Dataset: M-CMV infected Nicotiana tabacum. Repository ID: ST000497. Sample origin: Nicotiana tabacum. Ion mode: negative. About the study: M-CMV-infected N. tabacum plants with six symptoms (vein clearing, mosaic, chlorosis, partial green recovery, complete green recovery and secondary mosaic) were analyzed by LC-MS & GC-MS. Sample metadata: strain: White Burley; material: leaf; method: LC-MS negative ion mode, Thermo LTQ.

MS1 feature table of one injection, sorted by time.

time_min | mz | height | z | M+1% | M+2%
0.65 | 671.8 | 5.3e3 | - | - | -
0.65 | 698.0 | 5.2e3 | - | - | -
0.65 | 783.8 | 5.1e3 | - | - | -
0.65 | 717.8 | 4.9e3 | - | - | -
0.65 | 807.8 | 4.6e3 | - | - | -
0.65 | 842.8 | 4.6e3 | - | - | -
0.65 | 736.7 | 4.6e3 | - | - | -
0.65 | 804.1 | 4.5e3 | - | - | -
0.65 | 839.9 | 4.4e3 | - | - | -
0.65 | 884.1 | 4.4e3 | - | - | -
0.65 | 805.8 | 4.4e3 | - | - | -
0.65 | 710.0 | 4.4e3 | - | - | -
0.65 | 672.8 | 4.3e3 | - | - | -
0.65 | 810.7 | 4.2e3 | 1 | 75 | -
0.65 | 696.8 | 4.1e3 | - | - | -
0.65 | 712.1 | 4.1e3 | - | - | -
0.65 | 80.4 | 4.0e3 | - | - | -
0.65 | 832.7 | 3.9e3 | 1 | 75 | -
0.65 | 858.8 | 3.7e3 | - | - | -
0.65 | 234.2 | 3.7e3 | - | - | -
0.65 | 738.0 | 3.6e3 | - | - | -
0.65 | 973.6 | 3.5e3 | 1 | 82 | -
0.65 | 637.8 | 3.4e3 | - | - | -
0.65 | 928.5 | 3.2e3 | - | - | -
0.65 | 982.0 | 3.1e3 | - | - | -
0.65 | 897.2 | 2.6e3 | - | - | -
0.65 | 909.2 | 2.5e3 | - | - | -
0.65 | 829.8 | 2.4e3 | - | - | -
0.65 | 940.8 | 2.3e3 | - | - | -
0.65 | 750.9 | 5.7e3 | 1 | 65 | -
0.65 | 433.9 | 5.7e3 | - | - | -
0.65 | 735.7 | 5.4e3 | - | - | -
0.65 | 773.8 | 5.4e3 | - | - | -
0.65 | 686.8 | 5.3e3 | - | - | -
0.65 | 651.9 | 5.3e3 | - | - | -
0.65 | 749.9 | 4.9e3 | - | - | -
0.65 | 841.0 | 4.7e3 | - | - | -
0.65 | 504.9 | 4.5e3 | - | - | -
0.65 | 959.9 | 4.4e3 | - | - | -
0.65 | 838.8 | 4.4e3 | - | - | -
0.65 | 631.9 | 4.2e3 | - | - | -
0.65 | 587.0 | 3.9e3 | - | - | -
0.65 | 975.5 | 3.8e3 | - | - | -
0.65 | 835.7 | 3.8e3 | - | - | -
0.65 | 963.9 | 3.7e3 | - | - | -
0.65 | 879.3 | 3.6e3 | - | - | -
0.65 | 954.5 | 3.6e3 | - | - | -
0.65 | 801.6 | 3.5e3 | - | - | -
0.65 | 702.1 | 3.4e3 | - | - | -
0.65 | 902.7 | 3.4e3 | 1 | 86 | -
0.65 | 947.5 | 3.3e3 | - | - | -
0.65 | 715.8 | 3.2e3 | - | - | -
0.65 | 985.7 | 3.2e3 | - | - | -
0.65 | 399.8 | 3.2e3 | - | - | -
0.65 | 613.9 | 3.1e3 | - | - | -
0.65 | 848.9 | 3.1e3 | - | - | -
0.65 | 916.6 | 3.0e3 | - | - | -
0.66 | 957.6 | 5.1e3 | - | - | -
0.66 | 293.1 | 5.0e3 | - | - | -
0.66 | 463.0 | 4.5e3 | - | - | -
0.66 | 532.9 | 4.3e3 | - | - | -
0.66 | 718.9 | 4.3e3 | - | - | -
0.66 | 445.9 | 4.2e3 | - | - | -
0.66 | 570.8 | 4.2e3 | - | - | -
0.66 | 983.8 | 4.0e3 | - | - | -
0.66 | 873.7 | 3.9e3 | - | - | -
0.66 | 485.0 | 3.5e3 | - | - | -
0.66 | 714.9 | 3.4e3 | - | - | -
0.66 | 830.7 | 3.4e3 | - | - | -
0.66 | 797.9 | 3.3e3 | - | - | -
0.66 | 915.4 | 2.3e3 | - | - | -
0.67 | 429.0 | 5.4e3 | - | - | -
0.67 | 430.1 | 5.1e3 | - | - | -
0.67 | 529.9 | 4.8e3 | - | - | -
0.67 | 547.0 | 4.4e3 | - | - | -
0.67 | 922.3 | 4.2e3 | - | - | -
0.67 | 717.0 | 4.1e3 | - | - | -
0.67 | 761.8 | 4.0e3 | 1 | 56 | -
0.67 | 387.2 | 3.9e3 | - | - | -
0.67 | 740.6 | 3.8e3 | - | - | -
0.67 | 528.9 | 3.7e3 | - | - | -
0.67 | 604.3 | 3.2e3 | - | - | -
0.67 | 755.3 | 3.1e3 | - | - | -
0.67 | 700.0 | 4.5e3 | - | - | -
0.67 | 409.1 | 4.5e3 | - | - | -
0.67 | 685.9 | 4.2e3 | - | - | -
0.67 | 723.1 | 3.7e3 | - | - | -
0.67 | 432.0 | 3.6e3 | - | - | -
0.67 | 445.0 | 3.6e3 | - | - | -
0.67 | 473.0 | 3.4e3 | - | - | -
0.68 | 406.0 | 5.8e3 | - | - | -
0.68 | 395.2 | 5.6e3 | - | - | -
0.68 | 543.0 | 5.5e3 | - | - | -
0.68 | 486.9 | 5.5e3 | - | - | -
0.68 | 499.2 | 5.4e3 | - | - | -
0.68 | 685.1 | 5.3e3 | - | - | -
0.68 | 500.4 | 5.2e3 | - | - | -
0.68 | 357.0 | 5.2e3 | - | - | -
0.68 | 349.1 | 5.1e3 | - | - | -
0.68 | 683.7 | 5.0e3 | - | - | -
